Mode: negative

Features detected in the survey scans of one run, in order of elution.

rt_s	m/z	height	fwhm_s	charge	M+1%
930	243.868	9.1e0	8	-	-
931	239.869	2.3e1	9	-	-
933	259.815	2.5e1	9	-	-
933	691.526	2.3e1	23	-	-
933	144.920	1.9e1	15	-	-
933	362.714	1.8e1	10	-	-
933	245.817	1.7e1	9	-	-
933	198.890	1.5e1	8	-	-
934	576.070	1.6e1	7	-	-
934	187.882	1.6e1	24	-	-
935	278.979	2.2e1	30	-	-
935	217.848	8.1e0	7	-	-
936	260.811	2.9e1	16	-	-
936	174.857	2.4e1	12	-	-
936	264.813	1.8e1	10	-	-
937	169.872	2.3e1	14	-	-
937	140.898	2.3e1	7	-	-
937	1001.257	1.9e1	7	-	-
937	985.567	1.0e1	5	-	-
938	242.867	3.1e1	7	-	-
938	178.842	2.6e1	20	-	-
938	222.854	1.9e1	7	-	-
938	293.171	1.7e1	5	-	-
938	311.164	1.3e1	7	-	-
939	132.917	2.0e1	10	-	-
939	122.965	1.4e1	17	-	-
940	118.922	2.9e1	12	-	-
940	715.523	2.1e1	4	-	-
941	384.709	1.4e1	9	-	-
942	216.847	2.7e1	14	-	-
942	237.866	2.5e1	21	-	-
943	462.668	1.1e1	8	-	-
943	382.713	8.4e0	10	-	-
944	807.441	1.8e1	11	-	-
944	190.882	1.7e1	10	-	-
944	182.981	1.6e1	12	-	-
944	258.977	1.5e1	14	-	-
944	244.814	1.5e1	6	-	-
944	188.881	1.4e1	13	-	-
944	219.977	1.3e1	6	-	-
945	853.460	3.0e1	11	-	-
945	114.934	2.4e1	16	-	-
945	255.227	2.3e1	11	-	-
945	259.810	2.3e1	14	-	-
945	136.889	2.2e1	41	-	-
945	418.998	1.7e1	8	-	-
945	192.881	8.6e0	6	-	-
946	242.860	1.9e1	5	-	-
947	887.513	2.6e1	14	-	-
947	293.175	1.1e1	8	-	-
948	485.273	3.0e1	33	-	-
949	234.865	1.7e1	10	-	-
950	264.821	1.4e1	9	-	-
951	145.894	1.9e1	18	-	-
951	122.969	1.2e1	10	-	-
952	118.925	3.0e1	63	-	-
952	274.782	1.7e1	4	-	-
953	178.836	2.5e1	10	-	-
953	237.862	2.2e1	8	-	-
953	245.817	2.1e1	22	-	-
953	218.816	2.0e1	8	-	-
954	125.925	1.8e1	46	-	-
954	806.601	1.6e1	10	-	-
954	278.775	1.1e1	16	-	-
955	278.980	2.9e1	6	-	-
955	140.897	2.1e1	26	-	-
955	239.863	1.9e1	34	-	-
955	311.162	1.3e1	12	-	-
955	807.620	1.2e1	8	-	-
956	485.264	3.0e1	26	-	-
956	926.216	2.8e1	35	-	-
956	360.725	2.2e1	6	-	-
956	293.172	1.7e1	6	-	-
956	486.273	1.2e1	7	-	-
956	276.773	1.0e1	7	-	-
957	182.981	1.5e1	5	-	-
957	174.857	1.0e1	7	-	-
958	419.002	2.1e1	11	-	-
958	169.868	1.5e1	11	-	-
958	148.898	1.4e1	9	-	-
958	219.981	1.4e1	8	-	-
959	100.964	2.1e1	24	-	-
959	383.700	1.6e1	6	-	-
959	169.978	1.1e1	5	-	-
960	178.838	3.2e1	14	-	-
960	201.854	3.2e1	8	-	-
960	246.814	1.4e1	7	-	-
961	144.888	3.3e1	7	-	-
961	136.887	2.6e1	30	-	-
961	216.850	2.5e1	10	-	-
961	568.475	2.5e1	8	-	-
961	114.931	2.3e1	32	-	-
961	176.841	2.2e1	11	-	-
962	146.895	3.1e1	22	-	-
962	568.482	2.9e1	11	-	-
962	714.170	2.5e1	36	-	-
962	184.858	2.2e1	8	-	-
962	222.836	1.7e1	15	-	-
962	715.159	1.5e1	8	-	-
962	425.350	8.1e0	6	-	-
963	321.773	1.2e1	7	-	-
963	123.899	9.1e0	19	-	-
964	190.885	1.7e1	12	-	-
964	322.775	1.6e1	12	-	-
964	258.975	1.5e1	13	-	-
965	274.779	1.3e1	8	-	-
965	242.814	1.2e1	8	-	-
965	228.842	8.1e0	6	-	-
967	750.525	1.7e1	9	-	-
967	265.138	1.6e1	11	-	-
967	322.775	1.6e1	12	-	-
967	256.849	8.1e0	7	-	-
968	116.183	3.2e1	33	-	-
968	691.524	3.1e1	31	-	-
968	142.889	2.1e1	7	-	-
968	397.204	2.0e1	9	-	-
968	135.894	1.7e1	29	-	-
968	246.818	1.7e1	18	-	-
968	198.858	1.6e1	5	-	-
968	202.849	1.6e1	5	-	-
968	262.815	1.5e1	12	-	-
969	136.890	2.6e1	34	-	-
969	144.918	2.3e1	11	-	-
969	750.508	1.6e1	9	-	-
969	764.568	1.2e1	6	-	-
970	805.597	2.5e1	11	-	-
970	237.868	1.5e1	10	-	-
970	645.513	1.3e1	9	-	-
970	355.154	1.1e1	8	-	-
970	304.778	8.4e0	5	-	-
971	167.871	1.3e1	15	-	-
972	236.812	2.2e1	24	-	-
972	362.714	1.9e1	8	-	-
972	260.810	1.4e1	8	-	-
972	270.768	1.3e1	4	-	-
972	174.863	1.3e1	8	-	-
973	132.919	2.4e1	41	-	-
973	228.846	1.6e1	8	-	-
973	122.965	1.0e1	27	-	-
973	374.714	9.1e0	7	-	-
974	164.890	2.8e1	34	-	-
974	293.172	2.7e1	7	-	-
974	220.815	1.4e1	15	-	-
974	230.980	5.1e0	8	-	-
975	806.602	2.2e1	26	1	56
975	319.760	1.0e1	6	-	-
976	283.780	2.2e1	9	-	-
976	102.931	2.0e1	52	-	-
977	256.810	1.7e1	5	-	-
977	483.618	1.7e1	12	-	-
978	385.698	2.1e1	7	-	-
978	484.634	1.2e1	10	-	-
978	169.980	1.0e1	6	-	-
980	161.891	2.8e1	20	-	-
980	242.859	1.0e1	6	-	-
980	682.519	7.1e0	12	-	-
980	713.459	6.1e0	7	-	-
981	325.179	2.5e1	20	-	-
981	222.838	1.8e1	16	-	-
981	179.003	9.1e0	7	-	-
981	374.706	6.1e0	14	-	-
982	384.700	3.2e1	6	-	-
982	425.101	1.2e1	11	-	-
983	244.814	1.6e1	10	-	-
983	169.870	1.2e1	15	-	-
983	145.896	1.1e1	10	-	-
983	790.196	9.1e0	7	-	-
984	693.513	1.0e1	9	-	-
984	232.819	9.1e0	16	-	-
985	299.767	2.7e1	8	-	-
985	125.928	1.2e1	9	-	-
985	261.804	9.1e0	5	-	-
986	216.847	3.2e1	35	-	-
986	299.772	1.8e1	7	-	-
986	482.646	9.1e0	5	-	-
987	134.894	3.4e1	9	-	-
987	360.711	1.9e1	11	-	-
987	421.000	1.3e1	9	-	-
988	397.217	3.2e1	17	-	-
988	219.979	2.0e1	15	-	-
988	238.858	1.3e1	6	-	-
988	117.106	5.1e0	5	-	-
988	518.120	5.1e0	8	-	-
989	102.931	3.0e1	14	-	-
989	169.983	1.5e1	16	-	-
989	190.883	1.4e1	13	-	-
989	242.859	1.2e1	5	-	-
989	481.632	6.1e0	9	-	-
990	202.852	2.5e1	6	-	-
990	183.851	9.1e0	18	-	-
990	374.706	6.1e0	14	-	-
991	764.545	1.6e1	11	-	-
991	338.742	1.1e1	12	-	-
991	412.679	9.1e0	10	-	-
992	198.855	2.4e1	6	-	-
992	220.815	1.6e1	10	-	-
993	246.815	1.4e1	10	-	-
993	337.202	1.0e1	9	-	-
994	258.977	2.3e1	20	-	-
994	158.889	1.8e1	28	-	-
